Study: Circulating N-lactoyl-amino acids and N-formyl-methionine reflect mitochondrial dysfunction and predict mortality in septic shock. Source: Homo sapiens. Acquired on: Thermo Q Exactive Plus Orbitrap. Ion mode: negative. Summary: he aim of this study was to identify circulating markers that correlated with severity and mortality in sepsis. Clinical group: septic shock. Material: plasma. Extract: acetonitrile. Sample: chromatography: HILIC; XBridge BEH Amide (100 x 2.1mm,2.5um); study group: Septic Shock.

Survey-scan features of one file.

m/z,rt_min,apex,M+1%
227.104,6.57,1.0e5,-
522.754,6.57,8.6e4,-
331.839,6.57,7.0e4,-
236.078,6.57,6.6e4,-
134.895,6.57,5.4e4,-
105.047,6.57,5.3e4,-
95.953,6.57,5.0e4,-
418.779,6.57,4.7e4,-
396.797,6.57,4.6e4,-
342.877,6.59,2.1e5,-
484.808,6.59,1.1e5,-
544.736,6.59,8.9e4,-
424.880,6.59,7.1e4,-
276.847,6.59,5.9e4,-
288.950,6.59,5.9e4,-
358.851,6.59,5.0e4,-
454.984,6.59,4.7e4,-
200.986,6.59,4.6e4,-
83.025,6.61,6.1e5,-
116.929,6.61,5.6e5,-
147.041,6.61,1.3e5,-
364.951,6.61,9.9e4,-
308.099,6.61,9.5e4,-
306.910,6.61,6.9e4,-
201.052,6.61,6.9e4,-
195.906,6.61,6.6e4,-
298.922,6.61,6.4e4,-
210.972,6.61,6.2e4,-
300.120,6.61,5.7e4,-
135.030,6.63,1.1e6,-
165.040,6.63,6.5e5,-
154.062,6.63,5.3e5,-
157.014,6.63,4.7e5,-
230.013,6.63,2.6e5,-
191.056,6.63,2.6e5,-
149.045,6.63,1.9e5,-
282.065,6.63,1.1e5,-
335.047,6.65,6.8e5,-
391.009,6.65,2.1e5,-
139.040,6.65,1.5e5,-
248.973,6.65,1.1e5,-
367.028,6.67,1.8e5,-
373.010,6.67,1.2e5,-
233.078,6.69,6.7e5,-
117.019,6.69,2.8e5,-
935.194,6.69,2.6e5,-
123.545,6.69,2.1e5,-
215.010,6.69,1.6e5,-
201.088,6.69,1.5e5,-
175.072,6.69,1.0e5,-
157.062,6.69,8.4e4,-
643.104,6.71,8.6e5,27
187.072,6.71,8.1e5,-
143.083,6.71,7.5e5,-
215.067,6.71,7.4e5,-
913.212,6.71,7.2e5,45
157.098,6.71,4.8e5,-
114.056,6.71,4.4e5,-
292.101,6.71,4.3e5,-
86.025,6.71,3.8e5,-
426.998,6.71,3.3e5,-
174.041,6.71,2.8e5,-
342.000,6.71,2.8e5,-
291.922,6.71,2.8e5,-
347.003,6.71,2.5e5,-
625.114,6.71,2.2e5,-
87.032,6.71,1.9e5,-
236.023,6.71,1.9e5,-
203.068,6.71,1.7e5,-
348.999,6.71,1.5e5,-
100.040,6.71,1.5e5,-
101.048,6.71,1.4e5,-
160.025,6.71,1.1e5,-
164.510,6.72,1.1e6,-
721.068,6.72,9.5e5,-
165.009,6.72,8.9e5,19
159.114,6.72,7.1e5,-
340.022,6.72,6.3e5,-
989.105,6.72,5.5e5,-
505.040,6.72,5.0e5,-
681.050,6.72,4.5e5,-
337.021,6.72,4.2e5,-
203.104,6.72,4.0e5,-
169.977,6.72,3.6e5,-
82.259,6.72,3.6e5,-
77.298,6.72,3.5e5,-
85.005,6.72,3.5e5,-
284.033,6.72,3.5e5,-
329.233,6.72,3.3e5,-
369.060,6.72,3.2e5,-
73.232,6.72,3.0e5,-
244.001,6.72,3.0e5,-
663.062,6.72,2.9e5,-
168.006,6.72,2.8e5,-
73.023,6.72,2.1e5,-
156.013,6.72,1.6e5,-
146.025,6.72,1.6e5,-
200.959,6.72,1.1e5,-
71.157,6.72,1.1e5,-
143.108,6.72,1.0e5,-
366.986,6.74,3.8e5,-
238.093,6.74,1.4e5,-
973.138,6.74,1.3e5,-
219.051,6.74,1.0e5,-
237.007,6.76,3.6e5,-
143.021,6.76,1.0e5,-
138.020,6.76,6.4e4,-
83.025,6.78,7.0e5,6
188.057,6.78,1.2e5,-
397.080,6.78,7.2e4,-
98.956,6.78,5.5e4,-
96.970,6.80,4.7e5,-
272.072,6.80,1.6e5,-
703.032,6.80,1.4e5,-
372.971,6.80,9.3e4,-
187.025,6.80,5.2e4,-
101.061,6.82,8.8e5,-
92.035,6.82,7.8e5,-
87.009,6.82,7.1e5,-
294.994,6.82,5.7e5,-
73.030,6.82,5.3e5,-
307.078,6.82,2.5e5,-
190.036,6.82,2.2e5,-
235.046,6.82,2.0e5,-
91.030,6.82,1.9e5,-
665.085,6.82,1.6e5,-
250.987,6.82,1.2e5,-
687.068,6.82,7.6e4,-
337.040,6.82,7.2e4,-
116.035,6.82,6.9e4,-
105.047,6.82,5.4e4,-
266.089,6.82,5.2e4,-
146.046,6.84,3.7e5,-
433.015,6.84,2.6e5,-
293.997,6.84,1.6e5,-
217.016,6.84,9.0e4,-
627.138,6.84,8.9e4,-
94.030,6.84,7.0e4,-
125.024,6.84,5.9e4,-
158.989,6.84,5.3e4,-
191.108,6.86,3.2e5,-
190.934,6.86,2.8e5,-
191.006,6.86,1.3e5,-
154.999,6.86,1.2e5,-
127.001,6.86,8.3e4,-
136.052,6.86,7.0e4,-
224.073,6.86,6.6e4,-
191.048,6.86,6.5e4,-
725.015,6.86,5.9e4,-
158.994,6.86,4.6e4,-
649.120,6.86,4.4e4,-
129.019,6.88,8.3e5,7
449.153,6.88,2.4e5,18
401.069,6.88,8.8e4,-
448.990,6.88,8.5e4,-
213.002,6.88,7.6e4,-
351.022,6.88,7.0e4,-
261.073,6.88,5.6e4,-
141.022,6.88,5.1e4,-
102.056,6.88,5.0e4,-
101.061,6.90,8.8e5,-
103.040,6.90,7.1e5,6
99.009,6.90,8.6e4,-
130.087,6.90,5.8e4,-
335.048,6.92,4.1e5,14
122.025,6.92,1.5e5,-
128.035,6.92,1.1e5,-
148.033,6.92,1.1e5,-
439.033,6.92,1.1e5,-
344.004,6.92,1.0e5,-
118.942,6.92,9.9e4,-
373.003,6.92,9.2e4,-
515.018,6.92,7.3e4,-
709.050,6.92,4.6e4,-
99.007,6.94,9.9e5,-
101.025,6.94,5.5e5,-
344.998,6.94,4.0e5,19
357.030,6.94,2.5e5,-
91.030,6.94,2.1e5,-
115.004,6.94,1.7e5,-
455.007,6.94,6.6e4,-
117.016,6.94,6.4e4,-
141.011,6.94,5.8e4,-
247.057,6.94,5.8e4,-
159.030,6.94,4.6e4,-
296.038,6.96,2.6e5,9
293.136,6.96,9.8e4,-
282.066,6.96,7.9e4,-
295.005,6.96,4.7e4,-
299.025,6.96,4.5e4,-
134.018,6.98,7.8e4,-
227.087,6.98,6.1e4,-
101.025,7.00,5.6e5,-
100.986,7.00,2.8e5,-
196.054,7.00,2.3e5,-
112.040,7.00,8.4e4,-
185.076,7.00,6.2e4,-
141.072,7.00,4.3e4,-
165.041,7.03,5.1e5,-
217.120,7.03,7.5e4,-
126.031,7.03,7.2e4,-
313.172,7.03,6.3e4,-
163.025,7.03,5.4e4,-
147.041,7.03,5.3e4,-
245.126,7.03,4.7e4,-
253.032,7.03,4.7e4,-
307.151,7.05,1.9e5,16
141.013,7.05,4.9e4,-
135.030,7.07,9.0e5,-
230.013,7.07,3.3e5,-
191.056,7.07,2.0e5,10
120.012,7.07,1.2e5,-
155.046,7.07,8.9e4,-
200.945,7.07,6.0e4,-
103.004,7.07,5.6e4,-
260.999,7.09,1.3e5,-
503.162,7.09,7.8e4,-
320.062,7.09,6.8e4,-
122.976,7.09,4.5e4,-
149.046,7.13,1.5e5,-
119.976,7.13,6.7e4,-
82.954,7.16,6.1e4,-
197.055,7.16,4.7e4,-
154.062,7.18,3.3e5,-
114.980,7.20,6.5e4,-
202.120,7.20,5.0e4,-
221.060,7.20,4.9e4,-
168.078,7.20,4.5e4,-
722.709,7.22,1.4e5,62
203.104,7.22,6.7e4,-
181.010,7.24,5.2e5,-
220.945,7.24,9.5e4,-
142.996,7.26,6.7e4,-
145.062,7.29,1.4e5,-
328.985,7.31,1.3e5,-
270.943,7.31,4.5e4,-
204.971,7.37,1.6e5,-
302.948,7.37,5.0e4,-
277.141,7.42,4.7e4,-
181.072,7.46,1.8e5,-
107.046,7.46,7.9e4,-
91.030,7.48,1.8e5,-
193.035,7.48,1.4e5,-
345.016,7.48,1.0e5,-
215.033,7.48,9.1e4,-
368.976,7.48,5.0e4,-
387.027,7.48,4.9e4,-
155.002,7.50,7.7e5,-
263.013,7.50,1.5e5,-
167.021,7.50,9.5e4,-
286.974,7.50,9.0e4,-
196.984,7.50,4.4e4,-
246.981,7.53,2.9e5,-
182.989,7.53,4.8e4,-
201.136,7.55,3.7e5,9
116.973,7.55,7.2e4,-
283.139,7.55,5.0e4,-
305.023,7.57,1.2e5,-
182.032,7.59,2.4e5,-
223.020,7.61,1.5e5,-
410.988,7.63,6.0e4,-
446.964,7.63,4.8e4,-
181.010,7.66,5.7e5,6
91.030,7.72,1.7e5,-
146.966,7.74,1.0e5,-
161.046,7.79,6.0e5,-
262.955,7.79,1.1e5,-
344.959,7.79,6.4e4,-
380.935,7.79,5.7e4,-
155.002,7.90,8.0e5,-
364.961,7.90,1.1e5,-
282.958,7.92,2.0e5,-
200.955,7.94,4.9e4,-
255.108,8.07,2.9e5,10
195.086,8.07,9.5e4,-
213.086,8.07,7.6e4,-
293.064,8.07,7.5e4,-
305.048,8.07,5.4e4,-
271.082,8.07,4.6e4,-
337.111,8.09,6.8e4,-
277.090,8.09,5.8e4,-
131.083,8.11,9.1e5,-
91.030,8.15,1.6e5,-
159.114,8.18,2.4e5,9
265.057,8.18,1.0e5,-
132.086,8.18,5.3e4,-
267.094,8.18,5.3e4,-
347.060,8.18,5.0e4,-
319.064,8.20,3.1e5,-
227.102,8.20,2.6e5,-
185.091,8.20,1.0e5,-
313.186,8.20,9.7e4,-
325.162,8.20,9.3e4,-
133.014,8.22,6.4e5,-
230.076,8.22,4.6e4,-
155.002,8.35,8.4e5,-
191.011,8.50,5.0e4,-
298.932,8.56,1.0e5,-
173.130,8.56,4.7e4,-
191.011,8.61,6.5e4,-
91.030,8.63,1.8e5,-
118.952,8.65,4.8e4,-
260.976,8.69,1.9e5,-
155.002,8.76,8.3e5,-
91.030,8.91,1.7e5,-
112.012,8.91,6.0e4,-
191.011,8.93,1.1e5,-
191.109,8.93,6.1e4,-
343.004,8.93,5.4e4,-
127.015,8.93,5.1e4,-
485.936,8.95,5.9e4,-
190.932,8.95,5.1e4,-
344.998,8.99,8.7e5,-
193.024,8.99,1.9e5,-
463.954,8.99,1.1e5,-
508.001,8.99,5.7e4,-
461.965,8.99,5.1e4,-
111.009,9.02,9.5e5,-
343.973,9.02,5.6e4,-
425.998,9.06,1.3e5,-
342.000,9.08,5.2e5,-
294.994,9.08,1.0e5,-
346.000,9.12,1.6e5,-
200.986,9.17,1.2e5,-
155.002,9.19,8.7e5,-
78.959,9.19,5.2e5,-
116.929,9.21,6.9e5,-
91.030,9.21,1.9e5,-
191.029,9.21,9.5e4,-
191.027,9.21,8.3e4,-
344.013,9.21,4.8e4,-
344.017,9.23,5.4e4,-
190.036,9.25,1.5e5,-
155.002,9.34,9.0e5,-
190.933,9.34,5.8e4,-
191.013,9.38,7.5e4,-
91.030,9.54,1.5e5,-
116.929,9.56,7.0e5,-
91.030,9.69,1.6e5,-
116.929,9.71,6.8e5,-
216.929,9.71,9.3e4,-
157.123,9.71,8.9e4,-
91.030,9.88,1.6e5,-
191.013,9.93,6.2e4,-
178.973,9.95,4.7e5,-
155.002,9.99,8.6e5,-
91.030,10.19,1.6e5,-
278.932,10.21,4.4e4,-
118.918,10.48,4.3e4,-
247.990,10.50,5.2e4,-
122.025,10.67,9.2e4,-
122.025,10.74,8.9e4,-
91.030,10.78,1.4e5,-
83.025,10.87,4.7e5,-
122.025,10.89,9.1e4,-
103.040,10.94,5.3e5,-
91.030,10.96,1.3e5,-
116.929,11.14,7.5e5,-
122.025,11.16,9.7e4,-
116.929,11.22,7.7e5,-
194.947,11.38,7.3e4,-
155.002,11.49,8.2e5,-
156.991,11.69,5.2e5,-
103.040,11.71,5.4e5,-
174.947,11.73,2.8e5,-
122.025,11.77,9.6e4,-
91.030,11.84,1.2e5,-
191.012,11.84,4.8e4,-
122.025,11.91,9.0e4,-
256.950,11.97,4.8e4,-
191.012,11.99,5.0e4,-
191.029,12.33,4.5e4,-
191.011,12.35,4.9e4,-
252.925,12.50,8.6e4,-
135.030,13.23,1.4e5,-
135.030,13.34,1.4e5,-
99.926,13.40,9.7e4,-
350.861,13.56,1.6e5,-
274.881,13.56,8.0e4,-
143.916,13.58,2.1e5,-
234.914,13.58,5.6e4,-
255.881,13.60,6.7e4,-
284.920,13.65,6.4e4,-
192.911,13.67,2.7e5,-
273.891,13.69,1.6e5,-
196.910,13.69,6.9e4,-
216.854,13.71,4.7e4,-
135.030,13.78,1.2e5,-
370.869,13.93,5.5e4,-
270.889,13.93,4.7e4,-
195.906,13.98,8.6e5,-
272.884,13.98,8.2e5,-
196.904,13.98,2.2e5,-
273.883,13.98,1.8e5,-
135.030,13.98,1.1e5,-
234.976,14.06,5.8e4,-
292.946,14.08,1.8e5,-
90.010,14.08,1.2e5,-
234.922,14.08,6.7e4,-
233.978,14.08,6.4e4,-
